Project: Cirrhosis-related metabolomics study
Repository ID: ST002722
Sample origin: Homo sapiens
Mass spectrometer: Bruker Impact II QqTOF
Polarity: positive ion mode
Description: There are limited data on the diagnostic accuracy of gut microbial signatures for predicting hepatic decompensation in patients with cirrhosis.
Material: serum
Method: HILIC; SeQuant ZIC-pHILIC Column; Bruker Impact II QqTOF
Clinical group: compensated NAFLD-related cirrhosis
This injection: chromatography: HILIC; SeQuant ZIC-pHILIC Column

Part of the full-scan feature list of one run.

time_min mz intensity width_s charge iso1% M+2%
4.02 174.113 2.2e3 12 - - -
4.02 601.334 2.1e3 36 - - -
4.02 739.321 2.0e3 119 - - -
4.02 771.940 2.0e3 86 - - -
4.02 281.160 1.9e3 30 - - -
4.02 835.784 1.9e3 60 - - -
4.02 882.613 1.7e3 113 - - -
4.02 801.359 1.6e3 57 - - -
4.02 847.394 1.6e3 63 - - -
4.02 742.720 1.6e3 92 - - -
4.02 774.147 1.5e3 81 - - -
4.02 865.400 1.5e3 30 - - -
4.02 859.599 1.5e3 71 - - -
4.02 728.109 1.5e3 83 - - -
4.02 188.128 1.4e3 18 - - -
4.02 731.315 1.4e3 42 - - -
4.02 670.468 1.4e3 33 - - -
4.02 772.138 1.4e3 83 - - -
4.02 839.579 1.3e3 33 - - -
4.02 707.302 1.3e3 24 - - -
4.02 862.201 1.3e3 45 - - -
4.02 901.629 1.3e3 68 - - -
4.02 828.574 1.2e3 27 - - -
4.02 767.537 1.2e3 36 - - -
4.02 745.919 1.1e3 24 - - -
4.02 931.145 1.1e3 30 - - -
4.07 760.529 2.7e3 57 - - -
4.07 170.118 2.7e3 24 - - -
4.07 578.339 2.6e3 33 - - -
4.07 789.354 2.4e3 66 - - -
4.07 757.529 2.3e3 45 - - -
4.07 841.787 2.2e3 57 - - -
4.07 797.557 2.1e3 92 - - -
4.07 809.370 2.1e3 57 - - -
4.07 639.315 2.1e3 15 - - -
4.07 830.178 2.0e3 47 - - -
4.07 812.371 2.0e3 50 - - -
4.07 757.330 1.9e3 83 - - -
4.07 762.936 1.9e3 110 - - -
4.07 736.717 1.9e3 107 - - -
4.07 768.342 1.8e3 110 - - -
4.07 782.952 1.8e3 54 - - -
4.07 745.720 1.7e3 63 - - -
4.07 810.565 1.7e3 98 - - -
4.07 815.772 1.7e3 77 - - -
4.07 847.790 1.6e3 42 - - -
4.07 780.942 1.6e3 45 - - -
4.07 908.636 1.5e3 122 - - -
4.07 803.363 1.5e3 57 - - -
4.07 726.507 1.5e3 65 - - -
4.07 934.648 1.5e3 45 - - -
4.07 801.561 1.5e3 54 - - -
4.07 754.727 1.4e3 33 - - -
4.07 751.723 1.4e3 51 - - -
4.07 842.186 1.4e3 27 - - -
4.07 844.990 1.4e3 60 - - -
4.07 741.519 1.4e3 27 - - -
4.07 766.335 1.3e3 45 - - -
4.07 821.777 1.3e3 24 - - -
4.07 719.170 1.3e3 39 - - -
4.07 711.833 1.2e3 36 - - -
4.07 843.338 1.2e3 48 - - -
4.07 905.131 1.2e3 66 - - -
4.07 741.923 1.2e3 33 - - -
4.07 692.323 1.1e3 21 - - -
4.07 820.780 1.1e3 36 - - -
4.07 810.363 1.0e3 21 - - -
4.07 707.000 1.0e3 39 - - -
4.12 806.761 2.6e3 42 - - -
4.12 765.538 2.5e3 125 - - -
4.12 751.523 2.4e3 60 - - -
4.12 768.938 2.3e3 92 - - -
4.12 800.761 2.1e3 63 - - -
4.12 786.350 2.1e3 54 - - -
4.12 823.979 2.1e3 36 - - -
4.12 754.328 2.0e3 74 - - -
4.12 756.733 2.0e3 110 - - -
4.12 797.759 1.9e3 74 - - -
4.12 791.956 1.9e3 95 - - -
4.12 753.931 1.9e3 116 - - -
4.12 859.402 1.6e3 57 - - -
4.12 730.913 1.6e3 110 - - -
4.12 756.532 1.6e3 42 - - -
4.12 809.965 1.6e3 54 - - -
4.12 796.266 1.5e3 24 - - -
4.12 719.106 1.5e3 104 - - -
4.12 742.919 1.5e3 77 - - -
4.12 859.200 1.4e3 27 - - -
4.12 411.250 1.4e3 48 - - -
4.12 810.166 1.4e3 36 - - -
4.12 858.597 1.4e3 39 - - -
4.12 775.039 1.3e3 21 2 102 -
4.12 865.004 1.2e3 53 - - -
4.12 728.312 1.2e3 54 - - -
4.12 437.267 1.2e3 24 - - -
4.12 731.010 1.1e3 21 - - -
4.17 783.149 2.3e3 57 - - -
4.17 818.176 2.3e3 51 - - -
4.17 788.755 2.3e3 98 - - -
4.17 765.737 2.2e3 69 - - -
4.17 818.374 2.0e3 60 - - -
4.17 794.758 2.0e3 69 - - -
4.17 733.717 2.0e3 110 - - -
4.17 868.605 1.9e3 89 - - -
4.17 794.559 1.9e3 63 - - -
4.17 765.343 1.8e3 92 - - -
4.17 750.924 1.8e3 24 - - -
4.17 838.786 1.8e3 47 - - -
4.17 838.984 1.8e3 48 - - -
4.17 734.011 1.8e3 62 - - -
4.17 820.977 1.7e3 72 - - -
4.17 826.980 1.6e3 69 - - -
4.17 721.338 1.5e3 56 - - -
4.17 862.402 1.5e3 45 - - -
4.17 843.588 1.5e3 116 - - -
4.17 754.529 1.5e3 92 - - -
4.17 706.828 1.4e3 48 - - -
4.17 687.483 1.4e3 110 - - -
4.17 813.294 1.4e3 15 - - -
4.17 919.892 1.4e3 27 - - -
4.17 789.745 1.3e3 36 - - -
4.17 867.802 1.3e3 21 - - -
4.17 864.604 1.3e3 27 - - -
4.17 833.384 1.2e3 24 - - -
4.17 775.140 1.2e3 47 - - -
4.17 746.014 1.2e3 27 - - -
4.17 847.190 1.1e3 15 - - -
4.17 753.027 1.0e3 36 3 135 -
4.17 694.652 1.0e3 18 - - -
4.22 789.552 2.6e3 57 - - -
4.22 243.134 2.4e3 12 - - -
4.22 762.735 2.4e3 74 - - -
4.22 258.149 2.4e3 18 - - -
4.22 133.053 2.4e3 21 - - -
4.22 782.557 2.3e3 42 - - -
4.22 800.561 2.3e3 86 - - -
4.22 748.125 2.2e3 65 - - -
4.22 792.356 2.2e3 27 - - -
4.22 774.741 2.1e3 39 - - -
4.22 754.131 2.1e3 92 - - -
4.22 248.070 2.1e3 21 - - -
4.22 745.316 2.0e3 36 - - -
4.22 876.607 2.0e3 51 - - -
4.22 812.768 1.9e3 51 - - -
4.22 841.991 1.9e3 27 - - -
4.22 779.950 1.8e3 86 - - -
4.22 815.373 1.8e3 89 - - -
4.22 774.943 1.8e3 80 - - -
4.22 815.570 1.7e3 74 - - -
4.22 827.378 1.6e3 62 - - -
4.22 809.170 1.5e3 92 - - -
4.22 905.628 1.5e3 65 - - -
4.22 711.666 1.5e3 42 - - -
4.22 871.205 1.4e3 24 - - -
4.22 815.764 1.4e3 42 - - -
4.22 841.387 1.4e3 36 - - -
4.22 847.989 1.4e3 15 - - -
4.22 734.112 1.4e3 68 - - -
4.22 927.391 1.3e3 21 - - -
4.22 818.775 1.3e3 24 - - -
4.22 874.005 1.3e3 30 - - -
4.22 890.620 1.3e3 95 - - -
4.22 722.307 1.3e3 89 - - -
4.22 883.616 1.3e3 113 - - -
4.22 862.001 1.3e3 45 - - -
4.22 887.119 1.3e3 77 - - -
4.22 901.375 1.3e3 18 2 86 -
4.22 859.001 1.2e3 27 - - -
4.22 704.328 1.2e3 62 - - -
4.22 871.006 1.2e3 27 - - -
4.22 894.373 1.2e3 63 - - -
4.22 838.389 1.1e3 50 - - -
4.22 823.579 1.1e3 29 - - -
4.22 888.613 1.0e3 42 - - -
4.22 792.756 1.0e3 33 - - -
4.27 786.549 2.7e3 62 - - -
4.27 751.327 2.6e3 60 - - -
4.27 818.570 2.5e3 69 - - -
4.27 745.326 2.4e3 60 - - -
4.27 847.589 2.4e3 54 - - -
4.27 803.560 2.4e3 125 - - -
4.27 768.739 2.3e3 65 - - -
4.27 760.334 2.2e3 66 - - -
4.27 809.765 2.2e3 54 - - -
4.27 795.155 2.2e3 66 - - -
4.27 821.374 2.2e3 48 - - -
4.27 829.982 2.1e3 39 - - -
4.27 827.176 2.1e3 51 - - -
4.27 786.150 2.1e3 63 - - -
4.27 792.152 2.1e3 60 - - -
4.27 824.176 2.1e3 48 - - -
4.27 806.960 2.1e3 39 - - -
4.27 815.171 2.1e3 57 - - -
4.27 748.327 2.0e3 122 - - -
4.27 841.588 2.0e3 47 - - -
4.27 853.592 1.9e3 27 1 73 -
4.27 835.588 1.8e3 18 - - -
4.27 897.623 1.8e3 42 2 68 -
4.27 861.599 1.8e3 72 - - -
4.27 780.744 1.8e3 63 - - -
4.27 839.183 1.8e3 53 - - -
4.27 806.368 1.8e3 80 - - -
4.27 833.183 1.8e3 68 - - -
4.27 824.377 1.8e3 18 - - -
4.27 766.136 1.7e3 57 - - -
4.27 829.787 1.7e3 77 - - -
4.27 829.778 1.7e3 42 - - -
4.27 923.643 1.7e3 80 - - -
4.27 777.142 1.7e3 27 - - -
4.27 798.557 1.6e3 56 - - -
4.27 891.620 1.6e3 36 - - -
4.27 736.320 1.6e3 122 - - -
4.27 795.356 1.6e3 62 - - -
4.27 850.795 1.6e3 42 - - -
4.27 850.395 1.6e3 66 - - -
4.27 807.357 1.6e3 27 - - -
4.27 763.031 1.6e3 60 2 132 -
4.27 868.204 1.5e3 33 - - -
4.27 826.779 1.5e3 54 - - -
4.27 801.161 1.5e3 59 - - -
4.27 714.496 1.4e3 48 - - -
4.27 873.608 1.4e3 45 - - -
4.27 769.538 1.4e3 66 - - -
4.27 836.382 1.4e3 38 - - -
4.27 967.423 1.4e3 18 - - -
4.27 762.339 1.4e3 92 - - -
4.27 873.810 1.3e3 27 - - -
4.27 839.382 1.3e3 33 - - -
4.27 952.662 1.3e3 48 - - -
4.27 845.185 1.3e3 36 - - -
4.27 736.180 1.3e3 36 - - -
4.27 800.361 1.3e3 56 - - -
4.27 815.968 1.3e3 27 - - -
4.27 879.815 1.2e3 57 - - -
4.27 813.161 1.2e3 27 - - -
4.27 934.402 1.2e3 21 - - -
4.27 916.137 1.1e3 12 - - -
4.27 852.999 1.1e3 42 - - -
4.27 716.837 1.1e3 50 - - -
4.27 855.995 1.0e3 27 - - -
4.27 909.135 1.0e3 21 2 143 -
4.27 689.653 9.3e2 44 - - -
4.32 803.764 2.7e3 72 - - -
4.32 797.958 2.6e3 62 - - -
4.32 783.349 2.4e3 51 - - -
4.32 829.579 2.2e3 39 - - -
4.32 777.346 2.2e3 71 - - -
4.32 757.131 2.1e3 95 - - -
4.32 800.961 2.0e3 77 - - -
4.32 832.582 2.0e3 131 - - -
4.32 832.780 1.9e3 54 - - -
4.32 844.590 1.9e3 50 - - -
4.32 818.768 1.8e3 68 - - -
4.32 821.176 1.8e3 62 - - -
4.32 856.395 1.8e3 45 - - -
4.32 832.983 1.8e3 71 - - -
4.32 821.767 1.7e3 15 - - -
4.32 844.393 1.6e3 27 - - -
4.32 826.576 1.6e3 65 - - -
4.32 803.370 1.6e3 21 - - -
4.32 827.573 1.6e3 68 - - -
4.32 812.965 1.5e3 60 - - -
4.32 853.793 1.5e3 42 - - -
4.32 823.971 1.5e3 15 - - -
4.32 786.744 1.4e3 45 - - -
4.32 738.682 1.3e3 21 - - -
4.32 804.362 1.3e3 42 - - -
4.32 750.688 1.3e3 27 3 82 -
4.32 850.989 1.3e3 44 - - -
4.32 868.006 1.2e3 42 - - -
4.32 731.344 1.2e3 65 - - -
4.32 728.843 1.2e3 21 - - -
4.32 858.093 1.1e3 27 - - -
4.32 877.010 1.0e3 32 - - -
4.36 798.357 2.0e3 65 - - -
4.42 184.074 1.5e3 23 - - -
4.42 1001.691 1.4e3 18 - - -
4.46 518.324 2.3e3 26 - - -
4.46 136.040 1.3e3 17 - - -
4.46 991.899 1.0e3 15 - - -
4.46 996.693 8.0e2 12 - - -
4.46 154.050 7.9e2 17 - - -
4.51 847.992 8.5e2 15 - - -
4.56 267.144 1.8e3 26 - - -
4.56 478.329 6.9e2 23 - - -
4.66 963.642 2.3e3 35 1 61 -
4.66 725.504 5.9e2 15 - - -
4.71 130.066 2.2e3 17 - - -
4.71 702.327 6.7e2 20 - - -
4.71 813.170 5.8e2 23 - - -
4.75 798.168 8.5e2 23 - - -
4.80 906.583 2.3e3 35 - - -
4.80 931.588 1.7e3 62 - - -
4.80 176.071 1.7e3 15 - - -
4.80 955.585 1.3e3 47 - - -
4.80 730.510 7.5e2 20 - - -
4.85 220.118 1.5e3 23 - - -
4.85 956.603 1.1e3 29 - - -
4.85 714.001 1.0e3 20 - - -
4.85 437.267 9.4e2 44 - - -
4.85 780.045 7.8e2 20 - - -
4.85 862.403 7.5e2 23 - - -
4.90 469.313 1.8e3 53 - - -
4.90 125.097 1.5e3 32 - - -
4.90 193.108 1.3e3 15 - - -
4.90 765.368 1.1e3 29 - - -
4.90 419.255 7.7e2 18 - - -
4.90 583.326 7.3e2 18 - - -
4.90 742.527 6.5e2 18 - - -
4.95 633.255 2.6e3 38 1 52 -
4.95 954.586 1.8e3 56 - - -
4.95 452.278 1.8e3 53 - - -
4.95 934.616 1.0e3 41 - - -
4.95 740.522 1.0e3 15 - - -
4.95 677.477 9.3e2 38 - - -
4.95 694.822 9.2e2 29 - - -
4.95 333.147 8.8e2 20 - - -
5.00 131.119 1.6e3 56 - - -
5.00 476.279 1.5e3 59 - - -
5.00 601.335 1.5e3 41 - - -
5.00 907.586 1.2e3 44 - - -
5.00 417.241 9.8e2 44 - - -
5.00 478.198 9.6e2 30 - - -
5.00 154.069 8.5e2 47 - - -
5.00 724.340 7.8e2 44 - - -
5.00 696.987 7.0e2 35 2 106 -
5.05 459.251 1.5e3 50 - - -
5.05 547.306 1.2e3 21 - - -
5.05 699.496 1.1e3 29 - - -
5.05 142.087 9.0e2 12 - - -
5.05 191.107 8.3e2 18 - - -
5.10 181.063 2.5e3 15 - - -
5.10 786.153 1.0e3 24 - - -
5.10 689.817 7.7e2 27 - - -
5.10 694.491 7.2e2 21 - - -
5.20 780.350 1.5e3 33 - - -
5.20 731.348 1.5e3 33 - - -
5.20 774.736 1.2e3 12 - - -
5.25 540.115 2.0e3 38 - - -
5.25 191.165 1.4e3 56 - - -
5.25 729.010 1.3e3 41 - - -
5.25 137.097 1.3e3 36 - - -
5.25 741.346 1.1e3 18 - - -
5.25 351.155 9.6e2 12 - - -
5.30 191.128 2.3e3 30 - - -
5.30 803.956 1.7e3 33 - - -
5.30 792.367 1.5e3 27 - - -
5.30 738.847 1.4e3 45 - - -
5.30 739.014 1.4e3 27 2 86 -
5.30 726.342 1.3e3 47 2 75 -
5.30 724.174 1.3e3 59 - - -
5.30 195.123 1.3e3 65 - - -
5.30 770.038 1.2e3 53 3 99 -
5.30 810.162 1.2e3 33 - - -
5.30 711.497 1.2e3 47 - - -
5.34 799.556 1.8e3 39 - - -
5.34 755.694 1.7e3 38 2 86 -
5.34 877.011 1.6e3 21 - - -
5.34 467.349 1.6e3 15 - - -
5.34 874.008 1.6e3 33 - - -
5.34 617.260 1.5e3 18 - - -
5.34 714.167 1.5e3 38 - - -
5.34 801.731 1.4e3 27 - - -
5.34 137.072 1.4e3 44 - - -
5.34 748.682 1.4e3 27 - - -
5.34 736.186 1.3e3 45 - - -
5.34 742.515 1.3e3 42 - - -
5.34 885.618 1.3e3 15 - - -
5.34 844.789 1.2e3 36 - - -
5.34 702.159 1.2e3 30 - - -
5.34 833.760 9.9e2 15 - - -
5.34 842.382 9.8e2 30 - - -
5.34 709.165 9.8e2 33 3 145 -
5.39 755.527 2.0e3 42 3 81 -
5.39 760.531 2.0e3 39 2 59 -
5.39 827.375 1.8e3 30 - - -
5.39 833.578 1.8e3 27 - - -
5.39 811.567 1.8e3 33 - - -
5.39 768.535 1.7e3 33 1 70 -
5.39 736.347 1.7e3 42 - - -
5.39 821.370 1.7e3 21 - - -
5.39 746.019 1.6e3 30 2 122 -
5.39 801.560 1.6e3 42 - - -
5.39 809.763 1.6e3 39 - - -
5.39 827.574 1.6e3 42 1 73 -
5.39 798.558 1.5e3 48 - - -
5.39 912.632 1.5e3 15 - - -
5.39 807.062 1.5e3 21 - - -
5.39 750.692 1.4e3 36 2 81 -
5.39 748.187 1.4e3 56 3 173 -
5.39 804.393 1.4e3 24 3 72 -
5.39 758.029 1.4e3 38 3 135 -
5.39 728.681 1.4e3 50 - - -
5.39 850.785 1.4e3 50 - - -
5.39 789.883 1.3e3 21 - - -
5.39 714.333 1.3e3 47 - - -
5.39 783.348 1.3e3 41 - - -
5.39 716.671 1.3e3 74 - - -
5.39 772.876 1.2e3 41 - - -
5.39 801.352 1.2e3 24 - - -
